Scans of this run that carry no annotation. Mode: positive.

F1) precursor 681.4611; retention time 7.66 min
123.0446  2; 123.0821  1; 133.0871  1; 175.0284  1; 181.0853  1; 209.0802  1; 221.1153  1; 327.1472  1; 335.1837  1; 337.1096  4; 338.1067  1; 341.1605  1; 365.1394  11; 366.1386  1; 678.4903  4; 679.3719  1; 679.4819  1; 681.4605  100

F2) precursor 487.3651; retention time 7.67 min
121.0660  5; 123.0431  6; 137.0591  4; 163.0749  4; 195.1033  3; 197.0796  4; 209.0813  5; 233.1915  5; 255.1259  3; 267.1297  3; 277.2180  3; 363.1873  3; 407.2073  5; 451.2353  9; 459.2805  5; 485.1140  7; 485.3452  5; 487.3660  100

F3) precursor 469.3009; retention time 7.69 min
93.0703  5; 121.0659  17; 123.0430  8; 165.0916  5; 177.0891  4; 181.0842  7; 193.0868  8; 209.0790  10; 237.1132  6; 255.1199  5; 265.1040  7; 267.1214  4; 307.1451  4; 437.7736  7; 466.2905  22; 466.7944  27; 467.2911  8; 469.3002  100

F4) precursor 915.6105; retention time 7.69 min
123.0424  1; 233.1900  1; 277.2176  1; 278.2223  1; 911.6555  1; 915.6108  100

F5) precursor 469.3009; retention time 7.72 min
121.0647  33; 123.0428  35; 123.0803  14; 123.1183  26; 137.0590  18; 163.0755  15; 177.0902  14; 179.0649  20; 181.0802  13; 193.0841  16; 209.0797  41; 223.0936  22; 229.1606  15; 295.1548  15; 323.1576  14; 466.2861  54; 466.7948  47; 469.2975  100

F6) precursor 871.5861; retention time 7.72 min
137.0571  1; 233.1933  1; 277.2198  1; 278.2225  1; 868.6199  1; 871.5843  100

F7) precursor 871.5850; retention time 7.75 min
137.0589  1; 139.0077  1; 181.0852  1; 211.0949  1; 233.1895  1; 269.1369  1; 277.2162  1; 278.2234  1; 293.1679  1; 868.4974  1; 869.5355  1; 871.5840  100

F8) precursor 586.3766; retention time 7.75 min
121.0654  3; 123.0426  7; 137.0583  5; 181.0825  4; 193.0847  4; 209.0819  3; 211.0937  3; 233.1910  5; 255.1222  3; 277.2188  3; 363.1829  4; 407.2096  5; 451.2358  8; 495.2620  4; 583.3635  6; 583.8669  3; 584.3699  5; 586.3748  100

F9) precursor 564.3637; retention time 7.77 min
89.0593  2; 121.0664  4; 123.0435  4; 137.0582  2; 165.0910  2; 209.0818  2; 233.1902  4; 337.1061  1; 363.1835  2; 407.2065  6; 451.2328  5; 452.2349  2; 495.2650  3; 539.2911  2; 561.3506  6; 561.4233  2; 561.8544  4; 564.3604  100

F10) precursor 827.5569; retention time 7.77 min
123.0424  1; 137.0586  1; 233.1910  1; 234.1927  1; 824.6011  1; 827.5577  100

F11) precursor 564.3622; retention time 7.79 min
121.0656  2; 123.0430  3; 123.0825  3; 137.0579  3; 147.0814  2; 209.0813  2; 211.0953  4; 233.1943  3; 337.1049  2; 363.1825  3; 407.2065  4; 451.2336  4; 495.2593  5; 503.3228  2; 561.3542  7; 561.4321  4; 561.8519  3; 564.3617  100

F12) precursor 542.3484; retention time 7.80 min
121.0644  4; 123.0423  3; 137.0594  2; 147.0826  3; 181.0840  3; 195.0978  2; 233.1943  2; 237.1107  2; 277.2154  2; 363.1830  3; 407.2073  4; 451.2330  6; 452.2371  3; 495.2626  4; 539.2872  2; 539.3373  3; 539.8485  2; 542.3469  100

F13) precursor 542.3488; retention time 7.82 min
121.0658  4; 123.0413  2; 123.0810  2; 137.0581  3; 181.0859  3; 209.0771  2; 233.1953  2; 255.1227  2; 407.2105  5; 408.2124  2; 451.2354  5; 495.2625  4; 539.2814  3; 539.3413  8; 539.8427  5; 540.2759  2; 540.3433  2; 542.3472  100

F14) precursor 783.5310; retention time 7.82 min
123.0435  1; 137.0587  1; 181.0864  1; 184.0749  2; 195.0968  1; 197.0806  1; 209.0787  1; 237.1101  1; 443.2310  1; 781.4838  1; 783.5315  100

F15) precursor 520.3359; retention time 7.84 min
87.0451  2; 121.0666  9; 123.0435  5; 123.0816  2; 147.0798  2; 165.0922  4; 181.0840  2; 233.1933  4; 363.1818  3; 407.2111  7; 408.2113  3; 451.2350  8; 495.2590  3; 517.3268  8; 517.3964  3; 517.8306  5; 518.3282  3; 520.3345  100

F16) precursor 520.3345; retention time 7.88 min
121.0664  8; 123.0416  5; 123.0801  5; 175.1143  3; 181.0866  4; 193.0862  3; 197.0829  4; 207.1000  3; 221.1143  4; 255.1240  4; 407.2066  7; 451.2349  7; 495.2622  7; 517.3259  10; 517.3977  6; 517.8314  4; 518.3316  4; 520.3342  100

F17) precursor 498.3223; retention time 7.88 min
93.0715  4; 121.0655  15; 123.0412  11; 139.0748  6; 147.0811  3; 181.0840  5; 195.0943  3; 223.0940  4; 237.1113  5; 363.1833  4; 407.2102  3; 451.2314  5; 495.2642  6; 495.3150  9; 495.8146  9; 496.2696  4; 496.3134  3; 498.3193  100

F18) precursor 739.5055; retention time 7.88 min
99.0467  1; 123.0434  3; 123.1193  1; 137.0588  2; 181.0848  2; 193.0854  1; 197.0809  2; 209.0786  2; 223.0966  2; 237.1123  2; 281.1418  1; 283.1202  2; 295.1545  1; 307.2663  3; 311.1533  1; 736.5381  2; 737.4930  1; 739.5043  100

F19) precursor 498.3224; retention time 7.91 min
121.0651  16; 123.0430  31; 137.0579  20; 177.0899  13; 181.0844  23; 193.0844  10; 195.0973  11; 207.1058  8; 209.0795  12; 223.0949  8; 237.1135  10; 251.1286  9; 255.1201  9; 267.1262  9; 407.2128  8; 495.2599  10; 495.8125  9; 498.3216  100

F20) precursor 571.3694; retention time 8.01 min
97.0658  3; 123.0430  9; 137.0573  5; 179.0693  3; 181.0853  3; 195.1003  5; 197.0810  4; 223.0972  4; 233.1928  4; 237.1094  3; 363.1824  4; 407.2061  7; 451.2324  3; 495.2568  5; 568.3596  4; 568.3976  3; 568.8621  3; 571.3681  100

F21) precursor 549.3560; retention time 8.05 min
121.0655  8; 123.0418  3; 137.0586  3; 163.0728  2; 165.0906  3; 177.1120  2; 193.0841  3; 197.0772  3; 233.1900  4; 363.1834  4; 407.2066  4; 451.2327  4; 495.2636  3; 539.2871  3; 546.4095  3; 547.4027  3; 547.4504  2; 549.3563  100

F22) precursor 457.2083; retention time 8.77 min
121.0643  48; 123.0419  100; 123.0811  25; 137.0592  54; 163.0751  35; 165.0544  49; 181.0839  41; 183.0636  47; 195.1022  30; 197.0786  29; 207.1005  32; 209.0805  46; 223.0955  38; 253.1421  25; 255.1232  51; 269.1367  36; 329.1640  25; 455.3520  24

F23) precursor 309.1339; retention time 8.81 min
60.0474  34; 123.0814  100; 149.1313  38; 181.0847  73; 251.0865  31; 251.1254  31; 307.1533  62; 309.1354  57

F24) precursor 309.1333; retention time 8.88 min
72.0823  51; 95.0857  54; 102.0938  57; 107.0853  100; 109.0654  59; 109.1010  55; 116.1085  84; 119.0849  80; 123.0433  66; 130.1244  88; 137.0589  65; 181.0846  93; 251.1289  76; 307.1168  80; 309.1329  71

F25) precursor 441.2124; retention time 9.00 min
95.0865  9; 121.0631  13; 123.0427  24; 123.1164  7; 137.0580  14; 181.0866  15; 183.0655  13; 209.0792  12; 215.1794  7; 223.0955  7; 237.1134  11; 237.1514  8; 255.1238  12; 287.2399  10; 301.2226  7; 307.1526  7; 439.2355  8; 439.3605  100

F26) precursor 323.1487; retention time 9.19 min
95.0881  19; 97.0652  20; 111.0807  20; 123.0827  33; 156.1402  21; 191.1076  19; 193.0830  46; 209.0800  21; 251.1260  19; 256.2635  56; 263.1588  20; 303.1610  29; 321.1636  20; 323.1509  100

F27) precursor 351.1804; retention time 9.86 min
86.0964  46; 98.9855  46; 121.0637  40; 123.0821  74; 137.0963  38; 165.0882  46; 179.0685  38; 209.0820  52; 223.0950  55; 237.1132  58; 284.3000  98; 291.1552  44; 293.1371  76; 349.1632  42; 349.1931  83; 349.2353  37; 349.2715  39; 351.1757  100

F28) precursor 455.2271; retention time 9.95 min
95.0867  22; 121.0628  16; 123.0421  39; 123.0811  13; 123.1171  17; 137.0585  24; 139.0748  18; 179.0702  17; 179.1068  16; 181.0845  24; 187.0374  100; 193.0853  13; 195.1002  14; 197.0775  22; 209.0783  34; 211.0958  16; 223.0942  20; 251.1258  14

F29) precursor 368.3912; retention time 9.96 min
60.0468  11; 100.1129  10; 109.1022  11; 121.0633  14; 121.1014  10; 123.0409  20; 123.0806  18; 123.1204  10; 177.0918  10; 181.0820  16; 183.0629  16; 209.0803  16; 221.1180  12; 237.1100  23; 255.1232  13; 284.2968  22; 366.3759  100; 368.3890  11

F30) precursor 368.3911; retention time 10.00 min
60.0472  7; 100.1122  6; 107.0895  7; 121.0629  8; 121.1023  7; 123.0415  20; 123.0812  15; 179.0693  10; 179.1040  7; 181.0835  9; 183.0643  14; 195.0997  8; 209.0792  15; 237.1133  6; 255.1208  8; 366.1412  10; 366.3747  100; 368.3890  12

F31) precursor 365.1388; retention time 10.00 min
95.0883  14; 97.0656  22; 100.1127  23; 109.1023  14; 123.0419  33; 123.0818  22; 137.0973  17; 163.0740  22; 181.0813  14; 193.0861  24; 223.0992  22; 237.1099  16; 279.1549  18; 284.2954  14; 305.1333  14; 307.1532  21; 363.1802  18; 365.1385  100

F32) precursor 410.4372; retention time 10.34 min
95.0860  9; 97.0653  9; 123.0432  13; 123.0800  10; 163.0737  9; 179.0678  9; 179.1047  8; 181.0844  15; 183.0654  7; 193.0848  13; 209.0780  12; 223.0961  14; 228.2326  20; 237.1108  11; 251.0898  7; 255.1207  6; 295.1507  8; 410.4367  100

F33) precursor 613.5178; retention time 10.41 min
121.0632  7; 123.0427  19; 137.0574  8; 163.0730  6; 179.0673  5; 181.0839  11; 193.0848  7; 195.0987  8; 197.0802  7; 209.0766  5; 237.1097  6; 253.1033  9; 255.1214  5; 295.1513  6; 329.1594  7; 611.3087  5; 611.4966  9; 613.5145  100

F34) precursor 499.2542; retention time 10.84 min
123.0426  100; 137.0585  45; 179.0684  28; 179.1054  23; 181.0837  40; 193.0842  28; 195.0992  24; 197.0783  20; 209.0779  22; 223.0967  33; 235.1327  23; 237.1115  36; 251.1248  26; 253.1066  24; 255.1229  38; 267.1226  21; 295.1544  18; 309.1676  19

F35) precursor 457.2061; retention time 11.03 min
121.0638  26; 123.0419  100; 137.0584  47; 138.0650  15; 179.0686  21; 181.0846  28; 183.0636  29; 193.0850  22; 197.0805  33; 209.0785  40; 223.0954  17; 237.1123  26; 255.1220  34; 267.1216  25; 269.1357  32; 325.1621  18; 329.1584  28; 455.2321  16

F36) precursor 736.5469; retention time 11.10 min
74.0975  100; 123.0434  15; 137.0593  9; 181.0852  9; 193.0867  6; 195.0999  6; 197.0802  13; 209.0823  9; 211.0944  5; 223.0932  5; 255.1208  13; 267.1205  5; 307.1571  6; 309.1737  5; 329.1593  5; 395.1739  5; 495.2654  4; 733.3689  4

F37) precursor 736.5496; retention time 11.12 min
74.0981  100; 75.1015  11; 123.0422  16; 137.0592  8; 177.0888  6; 181.0840  8; 193.0840  6; 195.1004  11; 197.0796  13; 209.0787  10; 223.0946  6; 251.1283  6; 255.1221  8; 267.1235  6; 295.1541  6; 329.1596  8; 403.1995  6; 607.3961  7

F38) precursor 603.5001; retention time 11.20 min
74.0974  3; 123.0427  11; 137.0573  6; 179.0677  3; 181.0827  6; 183.0645  3; 195.1011  7; 197.0806  9; 209.0787  8; 237.1130  5; 253.1062  4; 253.1427  3; 255.1206  5; 264.2711  8; 295.1519  3; 329.1592  8; 601.4880  5; 603.4991  100

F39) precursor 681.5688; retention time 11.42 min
123.0433  5; 137.0584  2; 181.0844  2; 193.0838  1; 197.0787  3; 209.0794  3; 211.0948  2; 221.1175  1; 223.0949  2; 237.1116  2; 251.1257  1; 253.1043  2; 255.1253  2; 323.1482  2; 325.1640  2; 329.1580  1; 365.1390  2; 681.5677  100

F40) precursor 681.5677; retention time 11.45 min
123.0430  4; 137.0580  3; 181.0829  2; 193.0831  2; 195.0997  1; 197.0795  2; 207.1007  1; 209.0782  2; 237.1126  2; 249.1140  1; 255.1242  2; 267.1227  2; 313.1646  1; 325.1642  2; 365.1493  2; 679.3448  1; 679.5912  2; 681.5682  100

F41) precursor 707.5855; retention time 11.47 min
123.0421  4; 137.0581  2; 138.0639  1; 181.0841  2; 197.0800  3; 209.0778  1; 251.1275  1; 253.1088  2; 255.1228  3; 310.2837  1; 365.1361  1; 385.1854  2; 644.5978  1; 705.3649  2; 705.4937  2; 705.5757  2; 705.8303  2; 707.5836  100

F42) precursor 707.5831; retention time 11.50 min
123.0421  5; 137.0579  3; 179.0671  2; 179.1024  1; 181.0812  2; 193.0840  2; 195.0993  2; 197.0792  3; 209.0806  1; 237.1115  2; 255.1208  2; 309.2792  1; 365.1371  1; 387.2010  2; 705.3693  2; 705.4835  2; 705.8245  2; 707.5837  100

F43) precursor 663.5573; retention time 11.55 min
123.0434  3; 137.0603  2; 181.0851  2; 193.0840  1; 195.0993  2; 197.0784  2; 209.0791  2; 211.0959  2; 253.1044  1; 255.1209  2; 269.1357  1; 307.1548  1; 323.1426  1; 329.1570  2; 660.4904  1; 661.3470  1; 661.5456  4; 663.5581  100

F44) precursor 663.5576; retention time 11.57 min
74.0972  1; 123.0419  4; 137.0577  2; 165.0526  1; 181.0834  2; 195.1008  1; 197.0781  2; 209.0802  2; 211.0957  1; 223.0959  1; 237.1098  1; 255.1234  2; 267.1231  1; 271.1180  1; 325.1616  1; 329.1581  1; 661.5470  2; 663.5574  100

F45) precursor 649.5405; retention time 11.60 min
123.0424  5; 137.0571  3; 181.0853  2; 193.0828  2; 195.1003  3; 197.0796  3; 209.0773  2; 237.1099  2; 253.1425  2; 255.1208  4; 262.2552  3; 264.2705  6; 267.1241  2; 295.1522  2; 329.1593  2; 647.4278  1; 647.5614  15; 649.5408  100

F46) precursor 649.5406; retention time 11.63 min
123.0428  5; 137.0574  3; 181.0833  4; 183.0641  2; 193.0834  2; 195.1003  2; 197.0784  4; 209.0796  2; 211.0960  2; 237.1099  3; 255.1205  3; 262.2562  3; 264.2691  7; 313.1642  2; 329.1577  3; 647.4401  2; 647.5629  18; 649.5407  100

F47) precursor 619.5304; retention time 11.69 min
123.0421  4; 137.0571  2; 165.0555  2; 181.0832  3; 183.0626  1; 195.0999  1; 197.0801  3; 209.0803  2; 236.2377  4; 264.2693  4; 313.1644  1; 329.1578  3; 477.9888  2; 540.0104  4; 558.0158  1; 616.5374  6; 617.5153  4; 619.5302  100

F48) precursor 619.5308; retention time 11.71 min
123.0421  6; 137.0573  2; 181.0836  2; 183.0648  2; 195.0993  2; 197.0809  3; 236.2369  5; 237.1084  2; 250.2534  2; 255.1227  2; 264.2694  4; 267.1261  2; 329.1596  3; 477.9918  2; 540.0067  5; 616.5403  11; 617.5309  4; 619.5300  100

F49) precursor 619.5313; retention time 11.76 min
123.0428  6; 137.0587  2; 181.0852  3; 193.0845  2; 197.0798  2; 209.0777  2; 236.2387  4; 237.1100  2; 255.1217  3; 264.2705  4; 313.1656  2; 329.1580  3; 477.9908  2; 540.0066  5; 558.0236  2; 616.5366  9; 617.5398  4; 619.5300  100

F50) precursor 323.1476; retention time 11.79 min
123.0794  6; 179.1050  6; 181.0827  6; 183.0661  7; 191.0695  10; 193.0842  17; 209.0787  6; 235.1306  10; 251.1284  6; 261.1094  5; 263.1633  6; 265.1030  9; 267.1245  7; 321.1307  17; 321.1704  9; 323.1470  100

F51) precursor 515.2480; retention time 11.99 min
121.0618  20; 123.0422  100; 137.0573  44; 165.0521  21; 177.0903  25; 179.0688  19; 181.0838  68; 183.0639  25; 195.1008  36; 197.0803  36; 209.0808  40; 237.1105  35; 251.1271  19; 253.1056  20; 255.1214  45; 267.1216  24; 283.2666  20; 513.2672  22

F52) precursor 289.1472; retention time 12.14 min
73.0285  48; 83.0855  70; 105.0734  39; 123.0843  32; 135.0469  61; 136.0908  29; 161.0968  29; 162.1046  27; 166.0981  37; 217.1598  26; 219.1771  34; 220.1790  30; 231.1711  27; 272.0857  28; 287.1573  28; 287.2057  29; 287.2356  100; 289.1492  68

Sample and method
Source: Homo sapiens
Mass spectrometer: maXis
Preparation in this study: Stool swabs extracted in 1:9 water:ethanol overnight at -20 C; milk extracted with methanol (1:4), resuspended in 1:1 methanol:water. C18 UHPLC, Bruker maXis HD qToF, positive mode MS/MS.
Material: infant stool
Clinical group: preterm infant
Method: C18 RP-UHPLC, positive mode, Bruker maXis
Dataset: CMI - IPH - The Association Between Milk Feedings in the Preterm Population
